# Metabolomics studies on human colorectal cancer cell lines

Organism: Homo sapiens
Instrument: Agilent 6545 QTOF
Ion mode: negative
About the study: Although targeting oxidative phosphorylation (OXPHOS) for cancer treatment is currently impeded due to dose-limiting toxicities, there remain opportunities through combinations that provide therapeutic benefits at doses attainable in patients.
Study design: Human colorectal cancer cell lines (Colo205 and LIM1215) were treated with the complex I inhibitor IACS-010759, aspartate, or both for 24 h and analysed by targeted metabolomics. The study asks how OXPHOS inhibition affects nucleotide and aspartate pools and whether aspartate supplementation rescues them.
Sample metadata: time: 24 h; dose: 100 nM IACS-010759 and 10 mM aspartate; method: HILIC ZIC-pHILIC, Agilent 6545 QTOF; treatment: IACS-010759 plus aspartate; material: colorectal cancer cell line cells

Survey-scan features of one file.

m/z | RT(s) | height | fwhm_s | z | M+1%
302.098 | 986 | 4.3e3 | 16 | - | -
659.148 | 986 | 2.5e3 | 5 | - | -
330.054 | 986 | 2.5e3 | 7 | - | -
238.127 | 986 | 2.3e3 | 44 | - | -
99.045 | 986 | 2.0e3 | 24 | - | -
679.104 | 987 | 9.8e3 | 19 | 1 | 31
252.033 | 987 | 2.2e3 | 18 | - | -
353.078 | 988 | 3.5e3 | 18 | - | -
95.953 | 988 | 2.7e3 | 16 | - | -
208.027 | 988 | 2.6e3 | 19 | - | -
191.018 | 988 | 2.5e3 | 29 | - | -
463.087 | 988 | 2.0e3 | 16 | - | -
435.105 | 988 | 5.6e3 | 4 | 1 | 31
1008.165 | 988 | 3.4e3 | 14 | - | -
226.082 | 988 | 2.7e3 | 22 | - | -
302.120 | 988 | 2.6e3 | 11 | - | -
673.094 | 988 | 2.5e3 | 19 | - | -
695.076 | 988 | 2.2e3 | 20 | - | -
144.066 | 989 | 7.4e3 | 22 | - | -
410.049 | 989 | 3.4e3 | 19 | - | -
481.108 | 989 | 2.2e3 | 19 | - | -
362.008 | 990 | 2.7e3 | 14 | - | -
295.023 | 990 | 3.4e3 | 15 | - | -
170.062 | 990 | 2.9e3 | 20 | - | -
410.070 | 990 | 2.2e3 | 6 | - | -
115.052 | 990 | 2.0e3 | 20 | - | -
144.081 | 991 | 3.5e3 | 20 | - | -
282.034 | 991 | 3.1e3 | 32 | - | -
611.141 | 991 | 3.0e3 | 16 | - | -
155.097 | 991 | 2.7e3 | 21 | - | -
987.186 | 991 | 2.5e3 | 15 | - | -
153.082 | 991 | 2.5e3 | 21 | - | -
638.141 | 991 | 2.2e3 | 14 | - | -
87.069 | 992 | 2.4e3 | 24 | - | -
184.125 | 992 | 2.0e3 | 24 | - | -
964.202 | 992 | 7.1e3 | 14 | - | -
302.044 | 992 | 3.0e3 | 23 | - | -
205.052 | 992 | 2.9e3 | 36 | - | -
185.074 | 992 | 2.5e3 | 19 | - | -
274.094 | 992 | 2.4e3 | 20 | - | -
252.061 | 992 | 2.1e3 | 20 | - | -
100.077 | 992 | 2.0e3 | 24 | - | -
986.184 | 993 | 5.4e3 | 16 | - | -
197.056 | 993 | 5.3e3 | 22 | - | -
283.048 | 993 | 5.1e3 | 53 | - | -
942.221 | 993 | 4.9e3 | 14 | 1 | 41
344.036 | 993 | 4.0e3 | 26 | - | -
185.056 | 993 | 3.8e3 | 21 | - | -
651.112 | 993 | 3.4e3 | 17 | - | -
181.061 | 993 | 3.3e3 | 21 | - | -
175.040 | 993 | 3.1e3 | 3 | - | -
99.069 | 993 | 3.1e3 | 23 | - | -
198.105 | 993 | 2.8e3 | 21 | - | -
229.101 | 993 | 2.5e3 | 22 | - | -
171.094 | 993 | 2.1e3 | 13 | - | -
99.057 | 994 | 7.5e3 | 22 | - | -
155.082 | 994 | 5.5e3 | 21 | - | -
153.067 | 994 | 5.5e3 | 22 | - | -
144.046 | 994 | 4.0e3 | 41 | - | -
228.116 | 995 | 7.7e3 | 20 | - | -
321.107 | 995 | 6.7e3 | 23 | - | -
254.097 | 995 | 6.4e3 | 22 | - | -
177.050 | 995 | 5.5e3 | 15 | - | -
141.067 | 995 | 5.5e3 | 20 | - | -
170.046 | 995 | 4.9e3 | 24 | - | -
366.130 | 995 | 4.5e3 | 13 | - | -
488.027 | 995 | 3.5e3 | 17 | 1 | 33
199.072 | 995 | 3.3e3 | 22 | - | -
965.206 | 995 | 3.3e3 | 15 | 1 | 64
659.152 | 995 | 2.9e3 | 9 | - | -
313.034 | 995 | 2.4e3 | 16 | - | -
210.088 | 995 | 7.2e3 | 22 | - | -
198.088 | 995 | 5.1e3 | 20 | - | -
242.097 | 995 | 3.0e3 | 22 | - | -
366.041 | 995 | 2.5e3 | 20 | - | -
494.124 | 995 | 2.4e3 | 20 | - | -
262.087 | 996 | 6.3e3 | 21 | - | -
184.109 | 996 | 4.1e3 | 20 | - | -
529.044 | 996 | 3.0e3 | 23 | - | -
616.160 | 996 | 2.2e3 | 18 | - | -
160.023 | 997 | 5.1e3 | 22 | - | -
87.057 | 997 | 4.0e3 | 22 | - | -
216.099 | 997 | 3.7e3 | 22 | - | -
310.077 | 997 | 3.6e3 | 22 | - | -
86.025 | 997 | 3.5e3 | 28 | - | -
188.034 | 997 | 3.0e3 | 13 | - | -
444.995 | 997 | 2.2e3 | 37 | - | -
167.046 | 997 | 4.8e3 | 17 | - | -
289.068 | 997 | 3.1e3 | 21 | - | -
309.039 | 997 | 3.0e3 | 20 | - | -
141.081 | 997 | 2.9e3 | 20 | - | -
171.077 | 997 | 2.8e3 | 25 | - | -
152.535 | 997 | 2.8e3 | 19 | - | -
328.904 | 997 | 2.4e3 | 31 | - | -
261.091 | 998 | 6.2e3 | 22 | - | -
112.041 | 998 | 2.7e3 | 23 | - | -
160.007 | 999 | 9.4e3 | 22 | - | -
273.110 | 999 | 5.9e3 | 22 | - | -
197.074 | 999 | 2.9e3 | 22 | - | -
190.060 | 999 | 2.5e3 | 23 | - | -
